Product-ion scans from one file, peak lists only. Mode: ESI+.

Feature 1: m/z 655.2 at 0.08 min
'645.1' '100', '636.3' '86', '637.3' '68', '229.2' '58', '496.3' '50', '599.4' '50', '646.0' '48', '523.4' '39', '561.9' '36', '408.3' '35', '515.1' '35', '440.2' '33', '638.4' '32', '426.3' '31', '597.3' '27', '612.4' '26', '528.4' '25', '610.4' '22', '624.5' '22', '467.2' '20', '569.5' '20', '623.7' '19', '605.2' '18', '526.2' '18', '581.4' '18', '632.8' '17', '539.3' '17', '527.3' '17'

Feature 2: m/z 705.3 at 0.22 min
'577.3' '100', '446.2' '93', '687.3' '69', '634.4' '55', '648.3' '30', '683.7' '24', '695.8' '23', '602.4' '22', '690.5' '18', '549.3' '15', '686.4' '14', '619.5' '14', '661.4' '14', '535.3' '13', '693.0' '12', '675.5' '12', '418.3' '12', '680.2' '12', '657.0' '12', '696.7' '11', '260.2' '11', '608.3' '11', '592.6' '11', '630.5' '9', '669.5' '9', '656.1' '9', '688.3' '9', '533.4' '8'

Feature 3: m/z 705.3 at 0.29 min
'446.3' '100', '577.3' '83', '634.5' '56', '687.5' '54', '683.5' '27', '696.0' '26', '648.5' '25', '633.9' '24', '686.8' '23', '549.4' '18', '535.2' '16', '418.1' '16', '630.4' '14', '677.4' '13', '690.6' '13', '260.2' '13', '602.4' '12', '661.4' '12', '608.4' '9', '636.5' '8', '693.1' '8', '675.5' '8', '606.6' '8', '669.1' '7', '672.7' '7', '688.4' '7', '642.7' '7', '656.9' '6'

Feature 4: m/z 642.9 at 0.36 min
'589.6' '100', '633.0' '35', '624.3' '31', '557.0' '23', '625.4' '16', '584.6' '11', '633.9' '9', '608.4' '9', '598.6' '8', '568.1' '7', '549.2' '7', '604.1' '7', '621.1' '7', '580.2' '6', '513.3' '6', '529.3' '6', '578.1' '6', '545.4' '6', '570.0' '6', '527.2' '6', '599.5' '5', '472.4' '5', '593.0' '5', '605.0' '5', '612.9' '5', '456.2' '5', '471.5' '4', '286.3' '4'

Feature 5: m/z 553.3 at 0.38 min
'535.3' '100', '543.5' '91', '229.2' '77', '475.3' '73', '474.4' '65', '422.3' '62', '382.9' '55', '466.2' '51', '286.1' '49', '456.2' '41', '544.5' '38', '399.3' '34', '534.3' '33', '325.3' '27', '342.2' '23', '514.9' '23', '268.2' '23', '478.3' '22', '404.1' '19', '440.3' '18', '517.1' '18', '438.4' '16', '482.4' '16', '509.5' '16', '495.1' '15', '467.0' '15', '518.3' '14', '473.6' '13'

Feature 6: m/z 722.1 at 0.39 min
'704.4' '100', '703.4' '96', '629.5' '79', '511.2' '65', '628.8' '46', '690.8' '40', '712.6' '39', '454.3' '36', '686.4' '35', '700.6' '30', '658.2' '30', '650.3' '29', '705.5' '29', '678.4' '28', '677.4' '28', '512.2' '26', '623.5' '24', '535.4' '24', '694.4' '22', '634.4' '22', '664.7' '22', '707.3' '21', '685.7' '18', '624.3' '17', '591.7' '17', '699.5' '17', '656.9' '17', '593.2' '17'

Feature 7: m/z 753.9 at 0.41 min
'744.0' '100', '735.4' '99', '737.7' '47', '736.4' '45', '739.1' '43', '675.9' '38', '742.2' '38', '709.4' '36', '724.0' '35', '745.0' '30', '696.4' '27', '701.0' '23', '721.6' '23', '732.2' '22', '640.6' '22', '741.1' '22', '731.3' '21', '625.5' '21', '682.4' '20', '590.7' '20', '511.4' '19', '716.3' '18', '733.3' '17', '561.2' '17', '707.0' '16', '666.5' '16', '710.5' '16', '738.5' '15'

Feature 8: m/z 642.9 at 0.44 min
'589.5' '100', '633.0' '73', '624.3' '33', '625.3' '23', '556.9' '18', '626.8' '16', '590.5' '14', '630.1' '13', '615.4' '12', '606.1' '12', '568.2' '12', '634.0' '12', '619.7' '10', '611.6' '9', '612.5' '9', '585.5' '9', '614.5' '8', '414.2' '8', '598.4' '8', '631.2' '8', '608.7' '8', '604.8' '8', '593.5' '7', '620.6' '7', '555.8' '7', '527.3' '7', '545.5' '7', '603.2' '7'

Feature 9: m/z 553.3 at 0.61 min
'229.1' '100', '474.4' '94', '535.3' '67', '422.3' '63', '475.3' '54', '544.1' '53', '466.4' '50', '382.7' '46', '286.3' '46', '543.3' '41', '534.5' '39', '399.3' '29', '456.3' '27', '325.2' '24', '268.2' '23', '473.7' '22', '524.2' '20', '545.0' '18', '536.1' '18', '450.9' '17', '438.2' '16', '342.2' '15', '495.1' '15', '440.3' '15', '496.2' '15', '482.3' '15', '343.3' '14', '514.9' '12'

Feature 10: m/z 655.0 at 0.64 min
'636.3' '100', '645.1' '72', '229.1' '62', '496.3' '55', '515.3' '48', '426.3' '46', '523.3' '46', '637.5' '41', '569.0' '36', '408.3' '36', '646.1' '35', '561.9' '32', '369.2' '27', '632.1' '26', '632.9' '24', '624.4' '24', '610.3' '23', '357.2' '23', '581.5' '20', '505.3' '20', '561.1' '20', '611.3' '19', '640.1' '18', '525.2' '18', '468.4' '17', '562.6' '17', '639.1' '17', '612.4' '16'

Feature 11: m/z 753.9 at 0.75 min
'736.4' '100', '735.3' '85', '744.2' '36', '738.6' '32', '671.6' '30', '625.4' '29', '745.1' '28', '454.3' '28', '716.4' '25', '737.5' '24', '709.5' '24', '667.6' '23', '741.3' '23', '511.2' '21', '732.4' '20', '725.5' '19', '731.7' '19', '623.4' '19', '710.8' '19', '696.5' '18', '672.7' '18', '715.4' '17', '682.1' '16', '575.4' '16', '717.4' '16', '675.8' '16', '655.9' '14', '676.6' '13'

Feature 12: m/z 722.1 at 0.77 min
'703.4' '100', '704.4' '68', '712.6' '54', '511.3' '51', '629.4' '48', '713.5' '32', '454.4' '32', '535.3' '24', '436.3' '23', '707.4' '21', '650.4' '20', '622.6' '20', '690.2' '18', '700.2' '18', '686.7' '17', '657.2' '17', '684.8' '17', '551.4' '16', '697.7' '16', '574.4' '16', '624.4' '16', '705.5' '16', '628.7' '15', '672.6' '15', '623.4' '14', '634.3' '14', '678.5' '13', '646.4' '13'

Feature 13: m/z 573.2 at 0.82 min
'515.5' '100', '564.6' '90', '563.7' '71', '555.4' '48', '488.5' '28', '554.3' '25', '471.4' '19', '516.3' '19', '542.4' '18', '458.3' '18', '430.3' '13', '417.3' '13', '419.3' '12', '544.2' '12', '556.5' '11', '476.3' '10', '528.4' '9', '509.3' '9', '418.2' '9', '537.6' '9', '508.4' '9', '460.1' '8', '387.2' '8', '480.6' '8', '545.4' '8', '525.3' '7', '469.4' '7', '423.6' '7'

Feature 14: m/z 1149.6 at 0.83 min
'979.4' '100', '809.4' '21', '471.3' '20', '1131.6' '19', '1130.7' '15', '679.3' '10', '1074.7' '7', '849.4' '4', '937.0' '4'

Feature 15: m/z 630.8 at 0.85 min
'613.4' '100', '612.4' '97', '621.1' '62', '537.5' '45', '602.4' '41', '609.2' '34', '603.4' '33', '622.0' '31', '587.4' '30', '517.1' '29', '586.4' '29', '607.9' '29', '593.0' '26', '595.6' '26', '614.4' '25', '619.5' '24', '594.2' '22', '618.2' '21', '515.4' '20', '560.3' '18', '556.4' '18', '502.4' '18', '583.7' '17', '559.2' '17', '538.4' '17', '616.2' '17', '444.3' '15', '474.4' '15'

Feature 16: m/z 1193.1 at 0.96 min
'1174.8' '100', '1174.1' '72', '1175.6' '43', '1170.8' '40', '1149.5' '37', '853.4' '31', '1118.5' '30', '1160.8' '26', '1170.0' '24', '1156.6' '22', '1135.0' '22', '908.5' '22', '1165.7' '22', '1148.6' '21', '1096.6' '21', '1117.5' '20', '1111.3' '20', '1177.5' '20', '1106.4' '19', '1162.7' '19', '1122.6' '19', '1176.7' '18', '1007.8' '18', '980.2' '16', '1068.5' '16', '1171.8' '16', '1128.0' '15', '1161.6' '15'

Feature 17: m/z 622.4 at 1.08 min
'604.4' '100', '612.6' '60', '613.6' '60', '603.3' '45', '605.4' '37', '564.5' '31', '554.5' '30', '536.6' '25', '606.4' '24', '601.1' '21', '565.4' '20', '594.4' '19', '570.2' '19', '528.5' '19', '593.3' '19', '578.3' '16', '584.6' '15', '590.5' '15', '595.4' '15', '588.4' '14', '607.6' '14', '494.2' '13', '478.2' '13', '557.3' '13', '509.4' '13', '579.4' '13', '493.3' '13', '558.7' '12'

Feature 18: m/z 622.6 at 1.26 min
'605.3' '100', '604.3' '89', '614.1' '72', '613.0' '66', '554.6' '53', '606.4' '47', '595.4' '33', '578.4' '30', '588.3' '28', '565.5' '28', '536.6' '28', '564.5' '27', '570.3' '25', '601.1' '22', '610.3' '22', '494.2' '20', '548.5' '20', '478.2' '19', '519.5' '19', '579.4' '19', '558.5' '18', '587.3' '18', '508.3' '17', '594.3' '17', '529.0' '17', '589.5' '17', '585.7' '16', '547.3' '16'

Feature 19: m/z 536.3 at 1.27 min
'458.0' '100', '518.3' '35', '527.1' '33', '517.3' '26', '433.9' '23', '498.5' '21', '332.2' '19', '477.9' '18', '519.2' '12', '472.1' '12', '526.3' '12', '486.8' '11', '423.2' '11', '527.9' '10', '422.2' '10', '438.3' '9', '487.5' '9', '492.2' '8', '507.4' '8', '500.4' '7', '436.2' '7', '484.6' '6', '508.3' '6', '513.7' '6', '464.3' '6', '493.3' '6', '462.5' '6', '405.3' '6'

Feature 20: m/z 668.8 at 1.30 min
'525.5' '100', '650.2' '88', '658.8' '76', '651.4' '63', '659.5' '38', '652.4' '32', '603.8' '30', '547.3' '29', '592.4' '27', '539.4' '23', '646.0' '22', '518.7' '22', '653.6' '21', '624.2' '19', '396.3' '18', '511.3' '18', '581.7' '17', '641.3' '16', '619.6' '16', '611.2' '16', '590.8' '15', '606.3' '15', '555.4' '14', '546.7' '14', '636.0' '14', '607.3' '14', '594.4' '13', '640.4' '13'

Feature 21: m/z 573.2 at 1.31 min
'564.1' '100', '515.5' '100', '555.4' '39', '564.9' '38', '516.4' '19', '387.3' '15', '471.4' '14', '417.2' '14', '458.3' '13', '554.3' '13', '488.2' '11', '556.4' '10', '537.3' '9', '509.3' '8', '442.5' '8', '545.3' '8', '544.3' '8', '563.2' '8', '508.6' '7', '538.1' '7', '530.9' '7', '552.0' '7', '419.3' '7', '543.5' '6', '524.7' '6', '529.4' '6', '418.2' '6', '430.5' '5'

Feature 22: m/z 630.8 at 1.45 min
'613.4' '100', '621.6' '81', '612.4' '80', '537.6' '73', '620.8' '44', '622.4' '37', '602.4' '33', '608.6' '33', '603.4' '30', '442.1' '27', '586.3' '25', '566.5' '23', '573.6' '22', '444.2' '21', '618.7' '21', '599.5' '21', '557.6' '20', '588.2' '19', '556.6' '19', '525.4' '18', '461.3' '18', '587.3' '18', '474.3' '17', '614.3' '17', '609.4' '16', '538.5' '15', '559.4' '15', '533.3' '15'

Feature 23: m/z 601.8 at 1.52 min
'583.3' '100', '508.7' '89', '592.5' '61', '569.0' '54', '591.8' '44', '584.3' '37', '431.2' '33', '509.4' '30', '593.5' '24', '563.5' '18', '513.3' '17', '430.2' '15', '571.9' '15', '559.4' '14', '558.4' '14', '420.3' '14', '432.3' '14', '486.4' '14', '573.3' '13', '537.0' '13', '499.4' '13', '533.4' '12', '514.8' '12', '545.1' '12', '468.3' '12', '502.8' '11', '570.2' '11', '488.3' '11'

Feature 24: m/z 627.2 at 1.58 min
'470.2' '100', '456.2' '61', '608.3' '19', '270.2' '12', '609.3' '9', '617.5' '7', '424.2' '7', '468.3' '7', '509.3' '6', '562.5' '6', '414.4' '5'

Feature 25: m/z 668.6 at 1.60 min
'650.4' '100', '658.6' '91', '649.5' '67', '592.4' '66', '525.4' '63', '547.0' '57', '511.3' '43', '396.2' '40', '539.4' '31', '651.4' '30', '552.4' '30', '518.3' '29', '590.4' '26', '624.2' '26', '497.3' '23', '329.2' '21', '659.4' '21', '574.3' '20', '507.3' '19', '645.7' '19', '607.5' '18', '581.4' '18', '495.3' '18', '564.2' '18', '633.4' '18', '641.3' '18', '568.4' '18', '582.4' '17'

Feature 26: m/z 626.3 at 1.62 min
'456.3' '100', '470.3' '73', '607.3' '66', '608.4' '52', '617.0' '46', '561.6' '32', '528.3' '31', '616.3' '28', '455.2' '26', '497.3' '21', '512.2' '20', '581.4' '18', '509.4' '18', '540.3' '17', '597.2' '17', '590.5' '15', '568.3' '14', '494.4' '13', '603.8' '13', '478.3' '12', '582.4' '12', '550.3' '11', '609.4' '11', '454.3' '10', '605.0' '10', '511.3' '10', '496.3' '10', '569.4' '9'

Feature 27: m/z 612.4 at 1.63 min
'442.4' '100', '594.3' '91', '593.3' '66', '425.2' '66', '454.2' '61', '602.6' '47', '509.7' '37', '286.1' '34', '457.2' '27', '595.3' '27', '576.4' '27', '456.3' '26', '567.1' '26', '554.2' '25', '518.9' '25', '518.3' '24', '590.1' '24', '526.5' '23', '513.2' '23', '584.4' '19', '287.2' '19', '484.3' '18', '533.2' '17', '520.0' '17', '547.3' '17', '512.1' '16', '423.3' '15', '568.3' '15'

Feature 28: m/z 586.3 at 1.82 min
'415.2' '100', '501.4' '62', '414.3' '33', '549.0' '26', '568.4' '18', '567.3' '18', '576.6' '14', '577.6' '11', '517.3' '8', '493.0' '8', '397.3' '7', '534.8' '6', '416.5' '5', '438.3' '5', '557.2' '5', '226.2' '4', '473.3' '4', '396.3' '4', '471.4' '4'

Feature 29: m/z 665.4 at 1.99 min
'646.3' '100', '550.3' '79', '647.3' '78', '493.3' '74', '494.3' '52', '607.1' '52', '655.9' '45', '620.3' '44', '648.3' '39', '655.3' '36', '602.4' '29', '551.3' '29', '549.3' '24', '567.4' '23', '515.5' '23', '626.8' '22', '577.5' '21', '634.5' '21', '532.3' '20', '379.2' '19', '535.2' '19', '621.4' '18', '656.9' '18', '383.3' '17', '496.3' '16', '642.3' '16', '622.3' '15', '561.5' '14'

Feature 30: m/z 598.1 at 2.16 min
'560.6' '100', '588.7' '87', '589.3' '79', '580.4' '78', '546.4' '74', '512.6' '74', '579.5' '57', '505.1' '54', '569.5' '49', '590.0' '47', '568.5' '42', '513.5' '35', '559.8' '31', '581.4' '28', '523.3' '24', '522.4' '23', '526.1' '22', '575.5' '21', '554.4' '19', '566.1' '19', '483.3' '18', '414.3' '18', '570.4' '18', '505.9' '17', '525.3' '16', '493.4' '16', '469.2' '16', '555.3' '15'

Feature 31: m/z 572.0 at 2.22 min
'554.3' '100', '417.2' '75', '553.3' '73', '563.5' '63', '515.3' '55', '562.5' '45', '519.2' '43', '247.1' '40', '469.4' '33', '325.2' '26', '418.2' '23', '542.3' '22', '514.5' '19', '422.3' '18', '544.4' '18', '555.3' '17', '528.4' '15', '507.2' '14', '535.5' '14', '536.5' '13', '550.2' '13', '486.5' '12', '508.1' '12', '534.8' '12', '456.2' '11', '438.3' '11', '497.3' '10', '250.2' '10'

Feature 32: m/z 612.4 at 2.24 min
'442.2' '100', '593.4' '71', '454.3' '59', '594.3' '57', '602.6' '51', '425.4' '27', '519.9' '24', '509.8' '23', '595.4' '23', '286.1' '22', '603.6' '22', '457.3' '19', '484.3' '19', '287.2' '18', '518.9' '18', '596.5' '16', '518.1' '16', '589.6' '15', '525.7' '15', '456.3' '14', '423.3' '14', '554.4' '13', '533.3' '13', '369.3' '13', '584.4' '12', '426.3' '12', '513.3' '11', '562.8' '11'

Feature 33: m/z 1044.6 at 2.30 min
'1026.4' '100', '1025.4' '94', '964.4' '58', '950.3' '56', '1021.7' '46', '726.4' '46', '942.7' '36', '981.8' '34', '951.4' '32', '886.9' '31', '928.4' '31', '872.6' '30', '974.5' '30', '907.6' '29', '1027.5' '29', '971.0' '25', '929.5' '23', '640.4' '22', '901.0' '20', '1007.6' '19', '1022.8' '19', '1008.5' '18', '871.4' '18', '933.7' '17', '1012.8' '17', '965.5' '16', '1028.4' '14', '1000.5' '14'

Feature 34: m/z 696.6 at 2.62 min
'678.3' '100', '679.2' '53', '687.1' '47', '674.3' '41', '632.4' '36', '583.4' '30', '613.4' '30', '688.0' '28', '614.6' '25', '653.4' '23', '611.5' '22', '631.6' '21', '550.3' '21', '633.1' '20', '668.4' '20', '670.5' '20', '642.9' '19', '595.0' '19', '669.5' '19', '454.3' '18', '610.5' '18', '639.5' '17', '651.5' '17', '457.9' '16', '682.2' '16', '572.9' '16', '628.7' '16', '513.5' '16'

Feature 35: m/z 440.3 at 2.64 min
'325.1' '100', '268.1' '71', '297.1' '35', '422.3' '19', '286.2' '11', '430.7' '8', '240.0' '8', '431.4' '8', '173.1' '7', '401.1' '5', '154.9' '4'

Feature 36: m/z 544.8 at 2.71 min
'415.2' '100', '466.1' '88', '442.8' '87', '374.2' '80', '526.3' '63', '535.4' '46', '475.3' '39', '506.6' '32', '527.3' '29', '356.3' '24', '467.0' '20', '500.3' '19', '416.2' '13', '507.5' '11', '498.2' '10', '529.6' '10', '372.3' '10', '492.8' '10', '480.2' '10', '443.5' '9', '536.4' '9', '515.2' '9', '428.9' '9', '501.3' '8', '375.2' '8', '394.2' '8', '519.2' '8', '428.3' '8'

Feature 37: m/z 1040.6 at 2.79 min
'1022.7' '100', '1021.8' '97', '883.4' '51', '1021.1' '40', '667.4' '37', '1018.3' '37', '930.5' '35', '889.9' '33', '1002.4' '32', '902.6' '31', '896.6' '31', '1017.4' '31', '1003.2' '30', '995.5' '29', '1007.8' '27', '918.8' '26', '946.7' '24', '908.5' '24', '890.6' '24', '755.6' '23', '996.8' '23', '982.5' '22', '1019.2' '22', '903.8' '22', '1012.6' '22', '1009.6' '21', '960.2' '21', '1011.5' '20'

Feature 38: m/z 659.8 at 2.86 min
'642.3' '100', '472.3' '76', '650.3' '63', '641.3' '53', '589.4' '51', '616.4' '33', '651.3' '32', '560.4' '29', '643.6' '27', '602.6' '26', '624.2' '25', '531.3' '23', '645.5' '21', '638.5' '20', '601.7' '18', '596.1' '18', '588.6' '18', '567.1' '17', '566.1' '17', '637.6' '17', '632.4' '16', '631.5' '16', '414.3' '16', '585.4' '16', '492.2' '15', '561.3' '15', '617.4' '15', '647.9' '15'

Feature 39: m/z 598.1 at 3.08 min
'589.0' '100', '580.4' '59', '505.0' '51', '512.5' '42', '569.6' '41', '560.2' '39', '579.4' '39', '546.1' '36', '588.2' '28', '522.3' '26', '561.0' '24', '590.0' '24', '525.6' '21', '513.4' '21', '523.4' '20', '568.7' '19', '547.1' '17', '554.3' '13', '583.5' '12', '565.3' '11', '519.2' '11', '414.2' '11', '581.4' '11', '495.5' '11', '533.6' '10', '570.4' '10', '574.6' '9', '575.6' '9'

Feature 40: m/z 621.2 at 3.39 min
'603.4' '100', '612.1' '97', '602.5' '73', '518.5' '61', '416.3' '40', '611.2' '39', '536.1' '33', '557.1' '33', '564.3' '31', '568.5' '30', '415.3' '30', '577.4' '29', '593.4' '29', '599.7' '28', '604.2' '27', '527.7' '26', '549.3' '25', '588.5' '24', '517.5' '20', '613.0' '20', '584.1' '19', '605.6' '19', '585.5' '19', '578.2' '18', '576.3' '18', '592.5' '18', '563.3' '18', '581.1' '15'

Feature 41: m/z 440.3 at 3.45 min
'325.1' '100', '268.1' '72', '297.2' '30', '422.3' '21', '430.6' '11', '286.2' '10', '431.5' '8', '173.0' '7', '401.3' '6', '212.2' '6', '240.1' '6', '155.0' '5', '423.3' '5'

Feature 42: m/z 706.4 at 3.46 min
'578.3' '100', '447.3' '74', '688.4' '44', '446.2' '35', '577.3' '25', '697.7' '22', '689.4' '19', '634.4' '19', '687.5' '16', '635.3' '16', '671.5' '12', '670.7' '11', '419.4' '11', '662.1' '11', '648.5' '10', '653.3' '10', '678.2' '9', '696.9' '9', '692.1' '8', '657.6' '8', '559.4' '8', '260.2' '6', '690.8' '6', '674.8' '6', '676.5' '6', '617.4' '6', '675.8' '6', '602.8' '6'

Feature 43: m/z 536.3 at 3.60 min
'458.0' '100', '526.6' '56', '518.3' '48', '517.3' '45', '527.5' '26', '498.4' '26', '433.8' '25', '438.2' '21', '487.0' '20', '422.3' '19', '423.2' '15', '477.8' '14', '472.1' '14', '507.4' '12', '464.1' '12', '491.4' '10', '493.5' '10', '332.2' '9', '478.6' '9', '439.3' '9', '492.3' '9', '436.2' '8', '462.5' '8', '519.3' '8', '513.6' '8', '521.6' '8', '325.3' '7', '506.5' '7'

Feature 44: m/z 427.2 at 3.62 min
'363.2' '100', '418.0' '78', '409.2' '58', '347.1' '20', '361.3' '19', '413.0' '19', '383.3' '16', '391.3' '14', '410.3' '13', '399.3' '12', '312.2' '10', '404.8' '10', '349.0' '10', '382.5' '10', '412.2' '9', '369.4' '9', '367.0' '9', '330.2' '8', '418.9' '7', '354.2' '7', '327.7' '7', '329.3' '7', '342.2' '7', '353.4' '7', '370.3' '7', '395.2' '6', '298.3' '6', '396.0' '6'

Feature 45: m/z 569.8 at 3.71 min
'518.1' '100', '560.6' '65', '552.3' '52', '506.2' '36', '551.3' '20', '553.4' '19', '561.5' '17', '366.2' '15', '484.5' '13', '505.0' '13', '270.2' '12', '456.3' '8', '559.8' '8', '416.3' '8', '496.5' '7', '546.5' '7', '399.4' '7', '415.2' '7', '455.3' '7', '526.3' '6', '534.4' '6', '454.2' '6', '407.2' '6', '495.4' '6', '527.5' '6', '538.8' '6', '423.3' '5', '545.2' '5'

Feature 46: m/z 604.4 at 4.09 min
'586.3' '100', '510.2' '97', '595.1' '94', '525.3' '93', '525.9' '87', '472.2' '80', '594.3' '79', '585.4' '76', '588.5' '39', '526.5' '37', '501.4' '36', '533.3' '36', '473.3' '35', '433.3' '33', '587.3' '31', '547.3' '29', '436.4' '29', '596.0' '29', '532.5' '27', '511.1' '24', '434.2' '24', '415.3' '23', '560.3' '23', '576.3' '22', '559.4' '22', '566.0' '21', '574.1' '21', '575.1' '21'

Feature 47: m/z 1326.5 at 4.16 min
'1307.6' '100', '1210.6' '59', '1308.6' '58', '1281.5' '45', '1282.6' '21', '1211.7' '19', '1289.7' '17', '1290.6' '17', '1250.6' '14', '1295.4' '14', '1222.6' '13', '1261.6' '12', '1053.5' '11', '1263.6' '11', '1223.6' '10', '1251.6' '10', '1110.6' '10', '1181.6' '10', '910.5' '9', '1209.9' '9', '1291.6' '8', '1296.6' '7', '1264.6' '6', '1054.6' '6', '1268.6' '6', '1260.6' '5', '1111.6' '5', '1151.6' '5'

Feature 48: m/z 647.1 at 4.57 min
'591.3' '100', '629.4' '93', '478.3' '59', '628.2' '59', '575.3' '48', '638.1' '42', '604.5' '40', '630.4' '36', '637.1' '35', '533.3' '29', '594.5' '25', '549.3' '22', '518.3' '21', '603.5' '21', '576.4' '21', '573.2' '19', '631.7' '18', '535.4' '18', '624.2' '17', '598.2' '17', '616.5' '17', '595.2' '17', '561.5' '16', '625.9' '15', '335.2' '15', '610.1' '14', '625.0' '14', '602.3' '14'

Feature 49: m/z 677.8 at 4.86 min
'660.3' '100', '659.3' '73', '668.2' '70', '633.5' '53', '669.0' '39', '549.4' '30', '606.4' '28', '634.4' '26', '624.7' '26', '564.4' '19', '661.3' '19', '662.2' '18', '620.1' '17', '629.5' '16', '547.4' '15', '632.7' '15', '592.7' '14', '642.3' '14', '664.9' '14', '645.5' '13', '620.8' '13', '518.5' '13', '656.2' '13', '607.3' '12', '613.6' '12', '649.5' '12', '665.7' '12', '614.5' '12'

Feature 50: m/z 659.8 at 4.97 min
'642.3' '100', '472.4' '83', '641.3' '72', '650.0' '68', '589.4' '57', '616.3' '43', '651.5' '35', '650.8' '35', '566.5' '32', '643.4' '27', '560.3' '25', '602.2' '24', '601.4' '23', '588.4' '22', '645.6' '20', '561.4' '19', '615.3' '19', '617.5' '19', '624.6' '18', '644.8' '18', '637.6' '18', '585.4' '17', '531.4' '16', '426.2' '15', '565.7' '15', '573.6' '15', '545.4' '14', '603.1' '14'

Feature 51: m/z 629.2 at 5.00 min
'611.3' '100', '620.6' '79', '557.3' '64', '612.3' '60', '610.3' '56', '619.6' '46', '558.3' '37', '565.5' '27', '515.4' '24', '614.4' '24', '592.1' '24', '607.2' '22', '533.3' '22', '585.4' '22', '460.3' '22', '556.6' '21', '458.3' '21', '564.5' '21', '608.2' '20', '601.3' '20', '559.3' '19', '501.3' '19', '470.3' '18', '600.3' '17', '584.0' '16', '586.5' '16', '571.3' '16', '589.8' '16'

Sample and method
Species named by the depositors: Data from multiple bacteria
MS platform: LTQ FT
Preparation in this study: Direct infusion of bacterial extracts or nanoDESI-MS/MS sampling from agar cultures on LTQ FT instrument.
This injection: method: direct infusion of extract, LTQ FT
Project: Molecular networking as a dereplication strategy -Figure 4
MassIVE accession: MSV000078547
